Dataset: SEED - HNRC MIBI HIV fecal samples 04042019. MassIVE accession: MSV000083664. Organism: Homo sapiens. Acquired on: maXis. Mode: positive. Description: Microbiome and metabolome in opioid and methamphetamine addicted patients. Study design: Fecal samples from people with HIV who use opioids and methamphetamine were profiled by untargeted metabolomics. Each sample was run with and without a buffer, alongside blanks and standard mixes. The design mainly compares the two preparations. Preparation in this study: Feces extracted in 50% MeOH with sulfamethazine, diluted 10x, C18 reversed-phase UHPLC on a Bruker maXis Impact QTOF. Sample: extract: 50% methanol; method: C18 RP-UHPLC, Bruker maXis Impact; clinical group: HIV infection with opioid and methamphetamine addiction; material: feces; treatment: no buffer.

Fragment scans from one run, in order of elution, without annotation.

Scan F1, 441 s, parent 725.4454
425.221		14
725.445		999

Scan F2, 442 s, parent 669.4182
669.231		33
669.417		999

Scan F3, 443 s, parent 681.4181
681.418		999

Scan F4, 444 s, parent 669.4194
200.952		26
317.209		26
667.367		26
667.442		109
669.422		999

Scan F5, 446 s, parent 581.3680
145.102		35
177.126		56
215.182		48
275.204		42
309.237		46
317.209		32
357.280		195
358.282		38
501.369		43
579.385		178
581.366		999

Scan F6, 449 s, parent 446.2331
249.999		42
387.249		44
443.331		340
444.338		118
446.234		999

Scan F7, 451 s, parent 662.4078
107.089		55
109.100		61
158.081		106
161.131		148
172.099		42
175.149		76
185.097		83
189.161		41
191.143		62
201.165		91
215.180		83
225.164		98
229.161		59
229.193		68
243.175		94
252.157		81
279.177		50
304.197		60
318.208		95
321.249		114
339.269		309
340.275		132
414.300		999
415.304		217
416.308		65
658.935		61
659.931		45

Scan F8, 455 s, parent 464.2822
126.022		107
149.044		127
168.056		53
177.169		51
207.032		329
208.034		73
209.010		54
215.180		55
223.063		632
224.063		91
225.043		753
226.043		135
266.998		104
267.212		80
281.051		753
282.052		101
283.037		101
285.009		276
286.016		52
297.080		106
299.060		512
300.063		213
301.060		130
302.058		63
355.066		91
461.287		999
462.294		412
464.282		56

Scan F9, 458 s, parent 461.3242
112.049		35
127.037		87
155.069		58
171.065		84
223.060		90
225.039		80
281.053		68
299.062		63
375.211		87
404.252		83
405.259		70
461.323		999

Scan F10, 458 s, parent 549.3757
155.067		42
171.064		44
200.102		69
243.123		68
509.277		92
549.376		999

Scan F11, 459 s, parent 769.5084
769.508		999

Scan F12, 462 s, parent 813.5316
184.072		11
809.565		19
810.496		21
810.572		33
813.532		999

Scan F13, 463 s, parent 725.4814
725.482		999

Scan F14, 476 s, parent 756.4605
133.087		40
756.463		999

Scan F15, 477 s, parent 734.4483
89.060		27
128.952		22
184.079		21
304.263		22
734.448		999

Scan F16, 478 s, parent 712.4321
89.060		34
133.086		23
712.435		999

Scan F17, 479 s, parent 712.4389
89.058		24
133.087		40
712.438		999

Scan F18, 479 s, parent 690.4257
133.087		16
277.211		22
325.211		21
519.260		16
687.476		23
690.424		999

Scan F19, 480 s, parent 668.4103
120.057		14
133.083		23
156.074		14
668.412		999

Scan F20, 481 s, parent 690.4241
215.098		34
687.468		38
690.423		999

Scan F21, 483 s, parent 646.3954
133.090		43
644.016		49
646.397		999

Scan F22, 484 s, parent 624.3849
393.971		31
477.990		57
540.006		118
558.017		34
622.029		999
624.384		81

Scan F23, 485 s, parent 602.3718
89.062		35
602.371		999

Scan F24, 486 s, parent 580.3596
375.221		16
577.346		16
580.358		999

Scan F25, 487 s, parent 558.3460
107.084		27
555.438		25
556.369		26
558.345		999

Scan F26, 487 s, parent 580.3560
580.357		999

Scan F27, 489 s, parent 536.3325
123.120		48
147.118		45
281.174		46
311.219		184
312.222		59
536.330		999

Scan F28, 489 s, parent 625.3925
393.972		33
477.988		53
540.007		115
558.017		52
622.029		999
623.032		260
625.391		43

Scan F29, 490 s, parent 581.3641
580.366		44
581.366		999

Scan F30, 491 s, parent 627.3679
95.083		36
397.280		37
542.016		49
623.038		51
624.029		405
625.036		109
625.288		57
625.393		999

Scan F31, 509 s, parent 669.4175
669.418		999

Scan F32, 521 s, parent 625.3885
477.988		44
540.007		108
558.016		46
622.028		999
623.032		259
625.394		44

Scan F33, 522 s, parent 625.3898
477.990		45
540.007		117
558.017		36
622.029		999
623.032		213
625.392		41

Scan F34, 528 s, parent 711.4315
184.888		71
708.470		101
708.971		76
709.459		79
711.429		999

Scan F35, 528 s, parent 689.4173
277.219		38
329.241		27
389.209		26
473.299		29
474.298		25
633.146		53
637.379		36
686.453		46
686.948		58
687.451		36
689.414		999

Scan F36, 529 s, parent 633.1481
223.064		11
224.066		16
225.056		12
282.044		8
283.050		13
284.050		8
285.012		12
286.011		13
287.005		11
299.062		20
301.064		14
329.241		14
343.017		12
355.069		13
355.176		8
356.070		29
357.068		63
357.188		8
358.066		13
359.037		10
360.028		8
372.102		14
373.101		15
631.374		9
633.149		999

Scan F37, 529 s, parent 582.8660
117.070		307
143.086		510
299.136		999
300.142		376
337.261		311
558.030		457
580.356		356
580.440		352
580.865		433
581.239		344
582.870		421

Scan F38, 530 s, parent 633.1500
73.046		11
123.116		9
149.043		16
184.887		8
203.021		7
207.032		11
223.062		40
225.060		20
226.041		12
227.046		11
267.999		9
268.996		14
281.051		16
283.052		23
285.008		10
286.014		7
287.008		27
299.062		22
300.062		18
301.059		14
329.238		14
342.024		9
343.011		11
355.068		33
356.070		35
357.067		57
358.069		10
360.032		11
361.028		8
373.099		10
374.099		7
431.085		10
595.416		7
631.381		13
631.459		7
633.150		999

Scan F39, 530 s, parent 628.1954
73.047		133
147.113		40
167.056		51
184.893		41
207.033		59
223.064		426
224.064		148
225.045		138
267.000		263
268.002		42
269.003		48
281.050		200
282.052		81
285.010		316
286.010		83
287.008		59
297.084		87
299.062		410
341.021		93
355.069		778
356.069		282
357.065		90
358.070		64
359.028		176
360.030		98
361.027		53
371.102		141
373.096		57
429.082		135
430.088		55
625.035		49
625.392		999
626.399		425

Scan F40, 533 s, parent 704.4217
184.889		65
259.123		42
643.424		42
704.422		999
